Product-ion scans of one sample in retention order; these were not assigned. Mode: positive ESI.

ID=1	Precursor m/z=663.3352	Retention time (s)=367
# mz|Height
109.101|3
133.096|2
199.148|2
227.122|2
227.199|2
455.349|2
543.384|3
661.387|5
661.420|2
663.335|100
$$$$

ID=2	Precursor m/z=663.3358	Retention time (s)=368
# mz|Height
241.139|2
245.140|2
367.293|2
415.236|2
427.266|2
543.388|4
561.390|2
563.406|3
661.396|2
663.335|100
$$$$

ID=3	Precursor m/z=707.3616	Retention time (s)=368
# mz|Height
184.073|3
221.118|3
227.129|4
587.406|4
588.419|4
605.420|3
606.431|7
607.428|5
705.441|5
707.362|100
$$$$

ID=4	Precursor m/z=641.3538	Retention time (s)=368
# mz|Height
165.172|8
193.083|6
227.204|9
275.084|6
297.239|10
333.144|7
561.396|100
562.397|42
563.408|7
639.374|21
$$$$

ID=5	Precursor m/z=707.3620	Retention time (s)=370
# mz|Height
213.117|4
227.128|6
331.230|3
335.130|3
349.232|3
587.413|5
605.419|7
606.434|5
607.434|5
707.363|100
$$$$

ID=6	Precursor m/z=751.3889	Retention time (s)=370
# mz|Height
227.124|7
291.192|5
436.337|5
563.343|5
649.458|8
650.456|8
651.452|7
748.404|5
749.442|20
751.387|100
$$$$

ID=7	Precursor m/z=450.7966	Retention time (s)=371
# mz|Height
95.088|4
107.087|5
109.105|6
123.116|4
227.200|100
228.204|25
319.202|4
333.197|4
383.187|5
385.192|6
$$$$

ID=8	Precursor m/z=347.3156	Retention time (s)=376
# mz|Height
91.055|8
95.087|25
123.119|9
133.111|9
135.044|11
136.046|11
155.016|9
163.111|8
227.199|100
285.281|8
$$$$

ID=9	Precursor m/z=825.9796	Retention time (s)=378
# mz|Height
133.086|52
177.112|20
189.113|31
207.105|17
227.128|100
228.132|20
245.138|67
251.131|17
313.274|90
483.367|44
$$$$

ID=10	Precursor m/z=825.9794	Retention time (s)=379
# mz|Height
133.086|49
155.108|20
177.112|27
189.112|27
227.128|100
245.140|56
283.172|19
313.274|60
483.364|34
824.409|22
$$$$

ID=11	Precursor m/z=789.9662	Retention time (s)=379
# mz|Height
89.061|43
119.052|31
133.086|100
147.047|26
163.078|28
177.112|53
207.105|35
221.138|25
223.064|19
283.177|24
$$$$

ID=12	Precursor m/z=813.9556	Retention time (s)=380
# mz|Height
89.060|42
119.053|24
133.086|100
159.102|13
165.058|13
166.088|15
177.112|47
207.104|13
221.138|18
227.126|21
$$$$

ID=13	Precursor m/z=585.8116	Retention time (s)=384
# mz|Height
89.060|85
119.053|73
133.086|97
145.069|30
147.047|84
163.078|50
177.112|42
207.104|37
223.062|39
225.043|100
$$$$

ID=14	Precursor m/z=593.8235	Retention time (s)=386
# mz|Height
89.060|63
119.053|75
133.085|100
145.069|39
147.048|54
177.113|53
207.105|65
223.062|38
225.040|55
251.131|38
$$$$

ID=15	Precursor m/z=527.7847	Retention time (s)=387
# mz|Height
89.061|54
119.053|77
133.087|100
145.067|40
147.047|48
163.078|44
207.104|44
225.043|86
251.129|35
525.233|33
$$$$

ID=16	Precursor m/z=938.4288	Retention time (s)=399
# mz|Height
133.086|4
147.047|5
167.053|4
207.104|4
227.127|4
356.065|6
357.069|5
515.259|4
935.511|4
938.429|100
$$$$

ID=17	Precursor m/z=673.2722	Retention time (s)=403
# mz|Height
119.051|2
133.087|2
135.118|1
148.050|2
173.096|1
217.159|1
227.127|2
245.143|1
590.434|2
673.271|100
$$$$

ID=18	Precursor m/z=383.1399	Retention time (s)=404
# mz|Height
97.999|7
135.050|7
145.111|7
203.085|7
215.029|7
227.059|7
233.035|28
251.050|17
327.078|100
328.082|10
$$$$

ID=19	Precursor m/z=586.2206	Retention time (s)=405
# mz|Height
107.085|26
125.099|21
125.120|18
207.103|23
227.132|24
270.250|17
503.383|25
526.384|16
569.334|20
586.219|100
$$$$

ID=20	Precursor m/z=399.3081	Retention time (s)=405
# mz|Height
153.069|4
215.025|5
233.036|4
283.260|4
309.280|5
310.315|5
327.077|60
328.084|13
383.141|14
399.307|100
$$$$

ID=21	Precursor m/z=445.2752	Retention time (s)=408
# mz|Height
197.127|5
255.230|6
309.280|13
327.078|46
328.081|20
329.086|6
383.136|8
384.147|5
405.122|12
443.334|100
$$$$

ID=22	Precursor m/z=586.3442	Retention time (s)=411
# mz|Height
89.061|55
119.052|26
133.086|100
145.068|34
167.054|16
177.112|59
251.132|15
283.174|30
299.062|44
331.173|14
$$$$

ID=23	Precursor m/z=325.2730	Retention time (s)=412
# mz|Height
88.122|2
104.070|2
107.084|2
121.103|2
149.130|2
183.135|2
184.208|16
185.211|2
186.222|100
187.225|15
$$$$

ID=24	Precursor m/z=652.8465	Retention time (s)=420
# mz|Height
89.060|41
119.053|61
133.086|100
145.068|21
147.047|58
163.079|37
177.111|44
207.105|51
251.131|27
299.061|58
$$$$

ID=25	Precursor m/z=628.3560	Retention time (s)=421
# mz|Height
89.060|47
119.053|75
133.086|100
147.047|74
163.080|43
167.056|27
177.113|42
207.105|52
251.130|30
299.061|74
$$$$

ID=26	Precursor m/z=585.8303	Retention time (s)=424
# mz|Height
89.061|46
119.052|81
133.086|96
145.068|39
147.047|71
163.078|49
177.112|48
207.105|83
277.214|47
299.062|100
$$$$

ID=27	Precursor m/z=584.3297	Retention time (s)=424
# mz|Height
89.060|50
119.053|100
133.087|67
147.048|94
163.078|35
177.112|33
207.104|64
277.213|43
299.061|74
333.145|37
$$$$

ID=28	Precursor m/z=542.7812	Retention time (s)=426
# mz|Height
89.060|81
119.052|52
133.085|78
147.047|100
163.080|65
167.057|55
177.111|30
195.046|28
207.105|52
299.061|56
$$$$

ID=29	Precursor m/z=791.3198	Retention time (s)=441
# mz|Height
109.102|3
119.054|5
147.048|5
163.072|3
177.116|3
189.098|2
207.108|2
429.260|2
789.509|3
791.319|100
$$$$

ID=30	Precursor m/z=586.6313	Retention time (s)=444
# mz|Height
89.061|53
119.053|17
133.086|100
144.077|18
145.068|16
147.047|17
177.112|62
221.138|25
283.175|32
525.284|15
$$$$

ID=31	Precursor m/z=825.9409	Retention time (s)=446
# mz|Height
89.061|9
119.053|8
133.086|22
144.077|5
147.048|7
163.079|7
177.114|11
207.105|7
251.130|6
824.413|100
$$$$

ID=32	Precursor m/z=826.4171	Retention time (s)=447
# mz|Height
89.061|3
119.053|2
133.086|7
147.047|3
166.090|3
177.112|4
207.105|3
824.413|97
824.914|100
826.414|19
$$$$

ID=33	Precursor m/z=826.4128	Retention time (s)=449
# mz|Height
89.061|9
119.053|4
133.087|9
134.089|3
163.078|4
177.112|6
207.103|6
251.132|4
824.413|100
826.413|24
$$$$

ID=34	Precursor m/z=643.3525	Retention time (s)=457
# mz|Height
89.061|66
119.053|72
133.086|100
147.047|64
163.078|49
167.055|30
177.112|31
207.105|59
251.131|30
355.069|53
$$$$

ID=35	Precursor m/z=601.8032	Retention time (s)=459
# mz|Height
89.060|54
119.052|100
133.086|95
147.047|72
163.078|66
167.055|52
177.112|41
207.104|64
251.130|35
355.069|48
$$$$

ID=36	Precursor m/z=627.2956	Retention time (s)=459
# mz|Height
89.061|6
119.053|9
133.086|7
147.046|11
163.078|4
167.055|7
171.138|8
199.170|9
207.106|6
627.294|100
$$$$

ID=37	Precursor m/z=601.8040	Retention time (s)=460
# mz|Height
89.060|43
119.053|100
133.086|100
147.048|73
163.079|53
167.055|49
177.112|36
207.105|57
239.094|36
355.069|56
$$$$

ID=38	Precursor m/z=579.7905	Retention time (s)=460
# mz|Height
89.061|53
119.052|100
133.087|62
147.047|78
163.078|44
167.055|63
207.103|55
225.042|33
299.061|38
355.068|42
$$$$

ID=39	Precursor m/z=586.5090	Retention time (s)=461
# mz|Height
261.147|8
273.258|7
305.244|17
306.243|9
311.293|8
582.774|12
583.269|100
583.767|85
584.269|44
584.767|10
$$$$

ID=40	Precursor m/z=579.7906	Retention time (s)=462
# mz|Height
89.060|78
119.053|96
133.087|97
147.048|71
167.057|89
171.140|100
177.111|46
199.169|62
207.104|82
545.340|64
$$$$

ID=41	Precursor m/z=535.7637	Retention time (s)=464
# mz|Height
89.060|80
111.047|40
119.052|100
133.086|51
147.046|51
163.080|63
167.056|89
207.104|40
281.050|44
355.071|39
$$$$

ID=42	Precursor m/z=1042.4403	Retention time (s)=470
# mz|Height
119.052|6
133.086|12
163.078|7
177.110|6
207.105|8
251.131|7
1038.532|8
1039.027|9
1039.533|10
1042.439|100
$$$$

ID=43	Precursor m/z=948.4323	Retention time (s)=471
# mz|Height
119.053|56
133.086|64
147.047|64
163.078|67
177.112|32
207.105|100
251.131|45
299.061|26
469.281|53
948.431|37
$$$$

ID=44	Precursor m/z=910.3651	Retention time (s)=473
# mz|Height
89.061|2
119.053|4
133.087|4
134.090|2
147.046|3
159.099|2
207.105|4
907.616|3
908.623|3
910.365|100
$$$$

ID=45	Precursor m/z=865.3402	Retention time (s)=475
# mz|Height
119.054|5
133.088|7
207.109|6
340.186|5
862.429|4
862.564|4
862.930|4
863.555|5
863.594|6
865.338|100
$$$$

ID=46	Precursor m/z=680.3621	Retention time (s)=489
# mz|Height
89.061|65
119.053|79
133.086|100
147.047|77
163.079|56
167.055|34
177.112|37
207.105|69
251.130|38
355.070|28
$$$$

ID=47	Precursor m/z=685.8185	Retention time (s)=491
# mz|Height
89.060|9
119.053|7
133.086|9
147.048|6
163.079|7
207.106|8
227.127|12
397.222|7
483.366|7
685.818|100
$$$$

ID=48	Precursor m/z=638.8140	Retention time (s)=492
# mz|Height
89.060|63
119.053|94
133.086|100
147.048|87
149.045|35
163.078|82
167.056|74
207.104|67
239.095|40
355.070|35
$$$$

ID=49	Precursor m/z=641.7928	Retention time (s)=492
# mz|Height
119.052|6
133.085|4
147.047|4
167.056|6
189.111|5
227.128|5
369.226|4
387.237|5
483.367|3
641.791|100
$$$$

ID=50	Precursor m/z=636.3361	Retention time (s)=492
# mz|Height
89.060|60
119.053|100
133.086|91
147.047|85
163.079|68
167.056|72
207.103|57
251.130|35
355.069|38
359.028|44
$$$$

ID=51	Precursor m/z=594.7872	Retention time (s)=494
# mz|Height
89.061|61
119.053|100
133.086|72
147.047|80
163.079|51
167.056|62
177.112|45
207.105|50
225.042|30
299.062|36
$$$$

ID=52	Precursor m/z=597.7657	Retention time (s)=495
# mz|Height
89.061|14
119.053|14
125.059|12
133.090|11
207.101|14
225.045|9
226.042|11
397.376|11
595.424|11
597.765|100
$$$$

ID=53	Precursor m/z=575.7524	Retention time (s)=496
# mz|Height
89.061|4
119.053|5
133.086|5
167.054|14
189.093|4
239.091|4
317.169|8
319.184|3
573.373|4
575.751|100
$$$$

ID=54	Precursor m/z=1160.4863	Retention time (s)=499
# mz|Height
119.052|9
133.086|17
147.047|6
163.078|8
177.111|4
207.104|8
251.130|5
1156.534|5
1157.526|7
1160.486|100
$$$$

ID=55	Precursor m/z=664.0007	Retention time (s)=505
# mz|Height
89.060|28
133.086|100
166.089|17
167.056|17
177.112|88
188.103|18
221.137|27
283.174|21
299.062|20
661.459|17
$$$$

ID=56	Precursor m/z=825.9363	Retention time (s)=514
# mz|Height
89.060|41
119.053|61
133.086|100
147.047|45
163.079|43
177.112|38
207.105|55
251.131|32
788.869|34
789.869|32
$$$$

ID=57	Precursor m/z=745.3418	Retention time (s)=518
# mz|Height
89.061|3
119.053|5
133.086|7
147.047|4
163.079|2
167.055|3
177.112|2
207.103|3
239.096|4
745.341|100
$$$$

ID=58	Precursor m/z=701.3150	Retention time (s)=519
# mz|Height
89.060|2
119.053|3
133.086|3
147.047|3
149.044|1
163.078|2
167.055|2
207.105|2
239.094|2
701.314|100
$$$$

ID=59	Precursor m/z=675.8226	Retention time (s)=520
# mz|Height
89.061|66
119.052|96
133.086|100
147.047|99
163.078|62
167.055|73
177.112|40
207.104|72
239.095|49
299.061|38
$$$$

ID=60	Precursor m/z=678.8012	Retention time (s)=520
# mz|Height
89.060|2
119.053|4
133.086|3
147.047|3
163.078|2
167.055|4
207.104|3
239.093|3
299.063|1
678.801|100
$$$$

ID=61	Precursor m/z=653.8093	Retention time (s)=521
# mz|Height
89.060|60
119.052|100
133.086|77
147.047|75
163.078|61
167.055|62
207.104|60
239.094|38
251.130|30
299.061|32
$$$$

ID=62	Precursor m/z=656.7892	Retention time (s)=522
# mz|Height
89.060|6
119.052|6
133.086|7
149.045|6
163.078|4
167.057|6
239.096|7
299.062|4
401.229|4
656.789|100
$$$$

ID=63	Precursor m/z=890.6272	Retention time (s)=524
# mz|Height
227.201|11
228.204|8
229.207|3
886.674|1
890.628|100
$$$$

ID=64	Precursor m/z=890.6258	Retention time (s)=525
# mz|Height
227.200|17
228.205|12
229.207|3
455.312|12
456.315|4
887.588|2
887.624|2
887.664|1
888.603|1
890.626|100
$$$$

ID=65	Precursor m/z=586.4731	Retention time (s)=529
# mz|Height
189.115|3
227.128|4
303.156|3
305.173|5
317.177|3
319.178|3
389.263|2
411.361|6
412.370|3
586.473|100
$$$$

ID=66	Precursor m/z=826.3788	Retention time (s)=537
# mz|Height
119.052|16
133.085|17
145.067|9
147.048|14
163.079|11
177.111|12
191.071|8
207.106|19
355.070|8
826.377|100
$$$$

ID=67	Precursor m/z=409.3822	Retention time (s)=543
# mz|Height
109.102|100
110.104|72
131.088|54
149.129|55
151.148|66
159.115|50
163.148|52
173.133|62
204.182|54
409.378|50
$$$$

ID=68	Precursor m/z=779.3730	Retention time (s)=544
# mz|Height
89.061|44
119.053|100
133.086|83
147.047|47
163.079|49
167.054|41
177.111|37
207.105|57
239.094|47
251.130|33
$$$$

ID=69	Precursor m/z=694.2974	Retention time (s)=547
# mz|Height
89.060|2
119.053|3
133.085|2
147.047|3
149.045|2
163.078|2
167.055|4
207.105|2
239.095|1
694.297|100
$$$$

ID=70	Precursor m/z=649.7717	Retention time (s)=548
# mz|Height
89.060|3
119.053|5
133.085|2
147.048|3
163.078|2
167.055|4
207.104|2
239.094|2
647.480|1
649.771|100
$$$$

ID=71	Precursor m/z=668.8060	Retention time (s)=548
# mz|Height
89.061|66
119.053|100
133.086|64
147.048|67
163.078|48
167.055|79
207.104|47
239.095|34
251.130|34
299.060|27
$$$$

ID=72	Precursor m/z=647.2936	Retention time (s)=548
# mz|Height
89.060|64
119.053|100
133.086|61
147.047|81
149.045|32
163.078|49
167.055|62
207.105|65
251.129|30
645.467|79
$$$$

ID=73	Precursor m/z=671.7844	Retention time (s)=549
# mz|Height
119.052|5
147.047|5
163.076|4
167.056|8
207.103|4
225.042|6
239.093|6
299.064|3
669.507|5
671.783|100
$$$$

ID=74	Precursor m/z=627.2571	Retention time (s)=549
# mz|Height
89.060|6
119.054|7
133.084|4
147.049|8
167.054|4
207.102|4
211.093|8
624.467|6
625.462|5
627.256|100
$$$$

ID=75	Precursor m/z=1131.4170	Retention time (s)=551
# mz|Height
89.061|4
119.053|11
133.086|14
147.047|11
163.079|10
177.112|4
207.105|12
251.130|9
425.257|9
1131.417|100
$$$$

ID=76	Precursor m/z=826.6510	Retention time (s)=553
# mz|Height
199.169|56
200.172|6
227.200|88
228.205|16
255.231|100
256.234|21
283.263|51
284.267|8
824.646|14
826.639|6
$$$$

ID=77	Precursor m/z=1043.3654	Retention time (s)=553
# mz|Height
89.061|2
119.054|4
133.085|4
147.047|4
163.078|4
177.112|2
207.104|4
251.129|2
337.203|2
1043.366|100
$$$$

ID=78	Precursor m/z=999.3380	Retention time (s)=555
# mz|Height
119.051|12
133.086|14
147.047|11
163.078|7
177.112|9
189.096|7
207.104|15
251.130|7
299.061|6
999.338|100
$$$$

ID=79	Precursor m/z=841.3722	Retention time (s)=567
# mz|Height
89.060|5
119.053|4
133.086|7
147.047|5
163.078|3
177.112|3
207.104|5
239.095|2
251.130|2
841.371|100
$$$$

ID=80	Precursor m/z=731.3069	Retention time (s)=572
# mz|Height
89.061|2
119.053|3
133.086|3
147.047|3
163.079|1
167.055|3
189.093|1
207.104|2
239.094|2
731.306|100
$$$$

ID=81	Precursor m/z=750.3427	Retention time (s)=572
# mz|Height
89.060|44
119.052|85
133.086|100
147.047|77
163.079|83
167.057|58
177.112|37
207.104|73
239.095|68
299.061|35
$$$$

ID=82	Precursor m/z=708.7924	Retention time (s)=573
# mz|Height
89.061|2
119.053|4
133.086|3
147.047|3
163.078|2
167.055|3
207.103|3
239.094|2
251.129|1
708.791|100
$$$$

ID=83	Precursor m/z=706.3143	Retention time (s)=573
# mz|Height
89.060|45
119.052|100
133.086|67
147.047|85
163.078|50
167.055|81
189.092|30
207.103|46
239.093|41
251.129|45
$$$$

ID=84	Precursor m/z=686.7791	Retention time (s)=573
# mz|Height
89.061|2
119.051|4
133.085|3
147.047|3
163.078|2
167.055|3
207.104|2
239.094|2
251.130|1
686.778|100
$$$$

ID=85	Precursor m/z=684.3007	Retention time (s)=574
# mz|Height
89.060|74
119.052|100
133.086|84
147.047|84
163.078|84
167.054|76
207.104|75
239.095|58
251.130|35
299.060|33
$$$$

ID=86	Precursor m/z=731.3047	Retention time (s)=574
# mz|Height
119.055|13
147.048|15
207.101|10
239.098|10
355.069|9
445.252|8
449.282|8
729.416|8
729.525|31
731.303|100
$$$$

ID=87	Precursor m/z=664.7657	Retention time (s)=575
# mz|Height
89.061|3
119.052|4
133.087|3
147.047|4
163.077|3
167.055|5
207.104|2
227.201|2
239.092|2
664.766|100
$$$$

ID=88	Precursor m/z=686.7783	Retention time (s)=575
# mz|Height
89.060|10
119.054|9
281.248|10
377.229|20
399.212|14
401.230|9
403.243|14
431.275|13
683.486|10
686.778|100
$$$$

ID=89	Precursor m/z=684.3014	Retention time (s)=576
# mz|Height
151.116|24
167.059|25
207.106|62
226.040|23
283.264|65
389.254|25
399.215|100
401.233|43
429.258|31
682.505|26
$$$$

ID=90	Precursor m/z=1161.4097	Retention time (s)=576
# mz|Height
119.053|7
133.086|6
147.047|8
163.079|9
177.113|5
207.105|6
208.108|4
251.130|5
381.229|6
1161.409|100
$$$$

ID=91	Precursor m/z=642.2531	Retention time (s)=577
# mz|Height
133.088|18
147.044|26
317.172|88
318.175|22
333.214|22
359.220|22
361.229|24
573.451|24
639.514|25
642.251|100
$$$$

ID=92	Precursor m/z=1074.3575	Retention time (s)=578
# mz|Height
119.054|3
133.088|3
147.046|3
163.078|3
167.060|2
177.113|2
251.128|5
252.133|3
293.178|3
1074.355|100
$$$$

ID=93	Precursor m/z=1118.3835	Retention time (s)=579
# mz|Height
119.051|7
133.086|20
147.044|7
177.108|7
207.105|7
1114.464|7
1114.968|8
1115.454|9
1116.231|8
1118.384|100
$$$$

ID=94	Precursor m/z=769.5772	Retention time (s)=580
# mz|Height
227.199|3
228.203|2
255.232|2
256.234|1
283.261|3
284.265|2
285.268|1
485.285|1
767.578|1
769.578|100
$$$$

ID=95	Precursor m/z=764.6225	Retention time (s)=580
# mz|Height
227.200|90
228.203|14
229.205|2
255.231|55
256.234|10
271.228|2
283.262|100
284.265|22
285.271|2
764.620|7
$$$$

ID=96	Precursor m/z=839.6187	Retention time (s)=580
# mz|Height
89.061|3
133.085|3
166.090|3
177.112|5
227.201|15
228.202|5
309.276|6
310.280|9
769.578|3
839.620|100
$$$$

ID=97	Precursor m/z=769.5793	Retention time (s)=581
# mz|Height
133.087|1
177.114|2
227.200|4
228.204|2
255.230|1
283.264|3
284.267|3
285.269|2
485.285|2
769.580|100
$$$$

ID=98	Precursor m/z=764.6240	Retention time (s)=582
# mz|Height
89.059|5
133.087|8
144.077|5
177.112|7
227.201|100
228.204|21
255.231|25
256.233|4
283.263|99
284.266|19
$$$$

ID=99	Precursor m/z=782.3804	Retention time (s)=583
# mz|Height
89.061|37
133.086|100
144.077|27
166.091|25
177.112|64
188.103|31
221.139|32
255.231|21
283.176|43
525.288|16
$$$$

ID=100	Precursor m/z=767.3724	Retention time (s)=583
# mz|Height
89.060|34
133.086|93
144.078|34
166.090|43
177.112|100
188.102|41
221.138|37
227.202|22
283.175|44
283.263|16
$$$$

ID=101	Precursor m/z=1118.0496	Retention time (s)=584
# mz|Height
89.061|29
119.053|26
133.086|100
147.048|31
159.102|23
163.078|28
177.112|50
207.105|44
251.131|32
1118.048|35
$$$$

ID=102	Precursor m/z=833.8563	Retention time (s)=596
# mz|Height
89.061|2
119.052|2
133.086|3
147.047|2
163.079|2
177.113|1
207.105|2
239.094|1
251.130|1
833.856|100
$$$$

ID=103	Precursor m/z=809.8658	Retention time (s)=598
# mz|Height
119.053|71
120.055|28
133.087|100
145.073|28
147.047|57
163.079|41
167.055|29
207.104|85
226.951|29
239.096|52
$$$$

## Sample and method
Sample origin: Homo sapiens
Instrument: maXis
Sample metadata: clinical group: transplant recipients, chronic illness; treatment: immunosuppressant therapy after organ transplant; side: Right; material: hand skin swab; time: clinic visit; method: reverse phase C18, ESI positive, maXis Impact HD; extract: methanol 100%
Project: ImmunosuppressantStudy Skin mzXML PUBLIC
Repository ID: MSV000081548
